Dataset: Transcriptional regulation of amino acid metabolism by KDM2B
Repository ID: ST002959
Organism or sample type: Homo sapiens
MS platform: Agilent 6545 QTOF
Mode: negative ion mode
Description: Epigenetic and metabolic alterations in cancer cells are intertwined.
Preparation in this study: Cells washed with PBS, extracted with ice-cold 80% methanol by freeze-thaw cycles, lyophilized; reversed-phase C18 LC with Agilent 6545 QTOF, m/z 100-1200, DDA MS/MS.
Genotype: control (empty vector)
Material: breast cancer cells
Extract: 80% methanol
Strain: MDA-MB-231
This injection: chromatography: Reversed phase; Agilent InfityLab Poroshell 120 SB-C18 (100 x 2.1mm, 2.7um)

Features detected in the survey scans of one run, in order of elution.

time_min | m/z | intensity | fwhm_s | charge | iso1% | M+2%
1.76 | 214.969 | 8.8e4 | 6 | - | - | -
1.76 | 228.064 | 7.4e4 | 9 | - | - | -
1.76 | 204.050 | 6.9e4 | 5 | - | - | -
1.76 | 286.934 | 6.8e4 | 6 | - | - | -
1.76 | 85.028 | 6.7e4 | 6 | - | - | -
1.76 | 166.013 | 5.4e4 | 8 | - | - | -
1.76 | 529.974 | 5.0e4 | 12 | - | - | -
1.76 | 594.877 | 4.8e4 | 16 | - | - | -
1.78 | 310.978 | 4.0e5 | 5 | 1 | 8 | -
1.78 | 280.989 | 3.4e5 | 6 | - | - | -
1.78 | 427.009 | 3.3e5 | 4 | 1 | 16 | -
1.78 | 408.012 | 2.0e5 | 5 | - | - | -
1.78 | 287.994 | 1.7e5 | 6 | - | - | -
1.78 | 719.996 | 1.5e5 | 4 | 1 | 31 | -
1.78 | 448.992 | 1.2e5 | 4 | - | - | -
1.78 | 368.962 | 1.1e5 | 5 | - | - | -
1.78 | 338.988 | 1.1e5 | 15 | - | - | -
1.78 | 328.919 | 1.0e5 | 5 | - | - | -
1.78 | 549.952 | 8.8e4 | 9 | - | - | -
1.78 | 390.945 | 7.3e4 | 4 | - | - | -
1.78 | 543.944 | 6.8e4 | 6 | - | - | -
1.78 | 264.952 | 6.7e4 | 6 | - | - | -
1.78 | 741.979 | 6.5e4 | 3 | - | - | -
1.78 | 263.021 | 6.1e4 | 5 | - | - | -
1.78 | 524.988 | 6.0e4 | 4 | - | - | -
1.78 | 380.113 | 5.8e4 | 4 | - | - | -
1.78 | 330.916 | 5.7e4 | 6 | - | - | -
1.78 | 463.999 | 4.9e4 | 8 | - | - | -
1.79 | 213.001 | 4.1e5 | 6 | - | - | -
1.79 | 216.019 | 2.4e5 | 6 | - | - | -
1.79 | 332.960 | 1.4e5 | 6 | - | - | -
1.79 | 625.948 | 1.2e5 | 11 | - | - | -
1.79 | 291.053 | 1.0e5 | 5 | - | - | -
1.79 | 203.048 | 1.0e5 | 4 | - | - | -
1.79 | 306.937 | 9.0e4 | 5 | - | - | -
1.79 | 595.958 | 5.7e4 | 9 | - | - | -
1.79 | 308.934 | 5.5e4 | 5 | - | - | -
1.79 | 275.997 | 5.3e4 | 4 | - | - | -
1.79 | 348.976 | 5.0e4 | 6 | - | - | -
1.79 | 127.013 | 4.8e4 | 7 | - | - | -
1.80 | 342.076 | 2.0e5 | 5 | 1 | 16 | -
1.80 | 293.032 | 1.1e5 | 6 | - | - | -
1.80 | 603.966 | 7.7e4 | 13 | - | - | -
1.80 | 150.885 | 5.2e4 | 7 | - | - | -
1.80 | 234.894 | 4.9e4 | 7 | - | - | -
1.81 | 154.927 | 4.7e5 | 10 | - | - | -
1.81 | 507.141 | 3.2e5 | 4 | 1 | 21 | -
1.81 | 164.956 | 3.1e5 | 8 | - | - | -
1.81 | 434.135 | 2.0e5 | 4 | 1 | 23 | -
1.81 | 261.023 | 1.1e5 | 6 | - | - | -
1.81 | 585.928 | 1.1e5 | 8 | - | - | -
1.81 | 152.882 | 6.4e4 | 7 | - | - | -
1.81 | 529.122 | 6.4e4 | 5 | - | - | -
1.82 | 302.099 | 3.6e5 | 5 | - | - | -
1.82 | 243.062 | 2.2e5 | 8 | - | - | -
1.82 | 289.068 | 2.0e5 | 5 | - | - | -
1.82 | 660.158 | 1.4e5 | 4 | - | - | -
1.82 | 503.958 | 1.4e5 | 13 | - | - | -
1.82 | 295.070 | 1.0e5 | 6 | - | - | -
1.82 | 682.138 | 8.5e4 | 4 | 1 | 21 | -
1.82 | 170.943 | 6.2e4 | 8 | - | - | -
1.84 | 204.042 | 2.1e5 | 3 | - | - | -
1.84 | 150.055 | 1.1e5 | 4 | - | - | -
1.84 | 198.917 | 8.2e4 | 10 | - | - | -
1.84 | 162.838 | 7.7e4 | 15 | - | - | -
1.84 | 231.098 | 6.9e4 | 3 | - | - | -
1.84 | 88.002 | 6.0e4 | 34 | - | - | -
1.84 | 232.944 | 5.4e4 | 6 | - | - | -
1.85 | 142.995 | 3.3e5 | 9 | - | - | -
1.85 | 180.972 | 1.5e5 | 8 | - | - | -
1.85 | 433.104 | 7.2e4 | 6 | - | - | -
1.85 | 160.841 | 7.0e4 | 17 | - | - | -
1.86 | 526.088 | 4.5e5 | 6 | 1 | 22 | 34
1.86 | 500.120 | 3.3e5 | 6 | 1 | 18 | -
1.86 | 566.105 | 2.8e5 | 5 | 1 | 23 | -
1.86 | 548.070 | 2.4e5 | 4 | 1 | 20 | 31
1.86 | 504.106 | 1.5e5 | 5 | 1 | 20 | -
1.86 | 558.098 | 1.4e5 | 4 | 1 | 18 | -
1.86 | 588.089 | 1.2e5 | 4 | - | - | -
1.86 | 358.076 | 1.1e5 | 4 | 1 | 12 | -
1.86 | 937.265 | 7.4e4 | 5 | 1 | 37 | -
1.86 | 203.034 | 5.4e4 | 4 | - | - | -
1.86 | 238.931 | 5.2e4 | 6 | - | - | -
1.86 | 427.025 | 4.9e4 | 10 | - | - | -
1.87 | 755.074 | 1.4e5 | 9 | - | - | -
1.87 | 348.047 | 1.2e5 | 5 | - | - | -
1.87 | 604.906 | 8.5e4 | 22 | - | - | -
1.87 | 131.034 | 8.0e4 | 26 | - | - | -
1.87 | 975.124 | 6.9e4 | 5 | 1 | 33 | -
1.87 | 576.911 | 5.4e4 | 19 | - | - | -
1.87 | 646.072 | 5.4e4 | 4 | - | - | -
1.87 | 610.069 | 5.3e4 | 6 | - | - | -
1.87 | 326.065 | 5.3e4 | 4 | - | - | -
1.87 | 350.044 | 4.9e4 | 5 | - | - | -
1.87 | 959.247 | 4.7e4 | 4 | - | - | -
1.88 | 310.096 | 1.9e5 | 6 | - | - | -
1.88 | 288.120 | 1.2e5 | 4 | - | - | -
1.88 | 100.007 | 8.8e4 | 17 | - | - | -
1.88 | 502.028 | 8.5e4 | 3 | - | - | -
1.88 | 438.118 | 6.0e4 | 8 | - | - | -
